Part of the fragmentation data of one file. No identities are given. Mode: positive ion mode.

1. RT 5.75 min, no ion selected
'184.100' '999'

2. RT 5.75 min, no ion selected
'623.500' '999'

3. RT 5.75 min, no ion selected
'570.600' '999'

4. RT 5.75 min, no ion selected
'184.100' '999'

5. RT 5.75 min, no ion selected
'603.500' '999'

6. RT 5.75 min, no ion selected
'184.100' '999'

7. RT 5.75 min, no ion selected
'575.500' '999'

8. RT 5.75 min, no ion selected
'346.300' '999'

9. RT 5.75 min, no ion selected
'184.100' '999'

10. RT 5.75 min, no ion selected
'184.100' '999'

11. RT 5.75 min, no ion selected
'649.500' '999'

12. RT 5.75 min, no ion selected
'184.100' '999'

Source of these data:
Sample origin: Mus musculus
Instrument: Agilent 6460 QQQ
Treatment: MED1 low-complexity domain with 150 nM RNA
Method: standard dilution 1 in 300
Metabolite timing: added before incubation
Extract: no heat step
Material: liver metabolite extract with MED1 condensates
Fraction: condensate
Dataset: Biomolecular condensates create phospholipid-enriched microenvironments (Part 6)
